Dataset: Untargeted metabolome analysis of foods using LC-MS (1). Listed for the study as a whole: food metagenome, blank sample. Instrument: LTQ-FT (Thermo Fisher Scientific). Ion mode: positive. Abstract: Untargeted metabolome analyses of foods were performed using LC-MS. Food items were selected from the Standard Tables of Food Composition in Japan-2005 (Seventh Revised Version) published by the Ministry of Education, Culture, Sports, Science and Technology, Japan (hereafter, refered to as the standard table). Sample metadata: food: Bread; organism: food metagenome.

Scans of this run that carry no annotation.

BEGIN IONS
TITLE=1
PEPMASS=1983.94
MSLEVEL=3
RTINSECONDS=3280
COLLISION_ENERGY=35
1780.289 4
1831.172 5
1849.216 6
1868.209 6
1891.655 6
1895.976 9
1896.728 18
1901.910 7
1905.315 4
1934.076 6
1957.874 25
1958.792 5
1961.174 5
1963.460 32
1970.274 11
1971.639 25
1973.299 5
1974.076 100
1974.952 5
1976.041 8
1980.369 11
1981.388 6
END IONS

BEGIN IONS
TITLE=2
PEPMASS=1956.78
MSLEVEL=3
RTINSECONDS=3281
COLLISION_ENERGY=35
1768.335 4
1817.261 9
1821.480 25
1856.819 8
1858.237 3
1882.581 4
1892.873 7
1896.771 3
1906.754 4
1909.748 5
1910.719 33
1920.573 3
1922.577 8
1928.291 3
1934.380 23
1938.056 33
1940.793 2
1944.185 100
1945.145 4
1946.985 37
1949.004 19
1954.639 28
END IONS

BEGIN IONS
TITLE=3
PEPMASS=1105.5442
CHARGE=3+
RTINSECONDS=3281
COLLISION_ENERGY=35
923.511 7
1061.977 10
1196.662 10
1232.174 6
1329.162 6
1338.283 14
1439.307 7
1825.435 16
1882.270 8
1897.768 44
1902.371 5
1923.239 5
1940.894 8
1948.002 5
1963.502 17
1968.314 10
1969.144 9
1979.173 6
1985.257 25
1988.695 5
1990.484 100
1992.984 9
END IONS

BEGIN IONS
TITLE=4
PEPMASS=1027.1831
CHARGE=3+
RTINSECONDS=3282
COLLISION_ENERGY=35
1827.818 10
1854.148 15
1907.070 13
1914.942 13
1923.369 19
1941.264 33
1952.471 9
1956.627 28
1957.281 48
1960.280 15
1962.031 38
1968.736 19
1970.205 16
1973.019 18
1979.713 24
1982.641 41
1988.041 74
1989.707 100
1990.677 12
1994.106 26
1997.288 14
1999.444 23
END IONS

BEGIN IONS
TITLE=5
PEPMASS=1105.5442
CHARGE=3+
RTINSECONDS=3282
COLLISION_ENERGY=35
1338.129 3
1828.144 5
1889.585 33
1908.352 9
1926.553 7
1943.030 4
1951.771 4
1952.613 3
1957.773 21
1960.287 3
1964.075 5
1965.982 8
1968.757 14
1974.332 12
1979.931 3
1986.636 9
1987.544 2
1988.279 2
1989.646 100
1992.728 14
1994.149 3
1997.912 12
END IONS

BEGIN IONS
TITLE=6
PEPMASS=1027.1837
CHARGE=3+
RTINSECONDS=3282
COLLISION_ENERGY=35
977.818 12
983.419 23
989.695 12
1138.510 14
1211.234 9
1219.965 20
1321.750 11
1474.329 19
1820.187 40
1856.985 51
1880.423 10
1906.923 13
1939.133 100
1954.475 10
1961.113 75
1968.164 39
1972.258 76
1981.193 34
1985.162 79
1985.870 48
1993.190 12
1997.662 83
END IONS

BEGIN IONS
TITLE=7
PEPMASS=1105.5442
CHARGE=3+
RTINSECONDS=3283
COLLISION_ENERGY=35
1232.384 15
1439.713 18
1760.237 13
1803.906 20
1850.867 20
1860.733 18
1862.600 46
1906.679 44
1914.823 27
1935.196 64
1936.251 16
1942.351 14
1957.959 13
1958.963 42
1964.943 14
1966.135 21
1970.403 21
1979.882 16
1983.087 33
1987.364 63
1990.267 100
1991.734 49
END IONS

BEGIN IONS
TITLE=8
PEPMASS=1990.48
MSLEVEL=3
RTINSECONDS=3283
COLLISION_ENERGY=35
1791.963 3
1819.145 27
1856.028 9
1883.249 4
1898.398 7
1906.337 3
1911.845 4
1926.192 2
1939.439 3
1949.571 12
1952.711 5
1957.171 4
1959.745 67
1960.477 2
1964.796 10
1979.713 3
1980.843 13
1981.730 100
END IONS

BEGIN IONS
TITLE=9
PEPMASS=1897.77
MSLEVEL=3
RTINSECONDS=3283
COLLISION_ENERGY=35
1568.500 3
1811.161 28
1823.363 2
1829.800 3
1835.695 4
1839.546 4
1841.676 9
1843.303 100
1845.486 3
1846.103 20
1852.215 5
1861.805 15
1868.620 6
1871.519 28
END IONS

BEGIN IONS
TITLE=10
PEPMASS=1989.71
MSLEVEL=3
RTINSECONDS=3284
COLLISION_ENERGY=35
1838.959 5
1847.280 16
1878.848 8
1907.783 15
1917.917 13
1925.206 100
1931.372 35
1934.535 25
1937.097 14
1944.521 20
1946.530 8
1950.355 12
1953.734 9
1960.826 5
1962.405 30
1967.823 7
1969.017 5
1972.629 50
1977.707 30
1978.522 20
1984.250 9
1986.074 16
END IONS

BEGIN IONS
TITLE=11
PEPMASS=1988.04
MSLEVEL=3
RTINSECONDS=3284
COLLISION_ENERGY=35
1759.201 7
1874.847 6
1879.728 15
1881.795 10
1897.307 44
1913.890 7
1936.306 40
1938.354 100
1941.285 15
1949.448 9
1953.594 9
1959.248 7
1959.870 13
1964.017 10
1968.320 17
1973.084 49
1974.198 14
1975.924 13
1980.736 9
1983.895 9
1984.965 52
1988.069 15
END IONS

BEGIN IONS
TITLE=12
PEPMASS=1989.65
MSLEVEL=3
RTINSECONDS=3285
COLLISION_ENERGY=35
1814.377 8
1872.693 6
1896.415 89
1907.905 5
1920.391 27
1929.592 12
1932.635 5
1933.391 6
1942.899 5
1947.362 29
1947.995 5
1950.087 24
1951.333 13
1954.667 100
1957.783 15
1963.703 50
1967.694 81
1968.451 7
1975.181 8
1977.946 84
1983.001 65
1984.420 48
END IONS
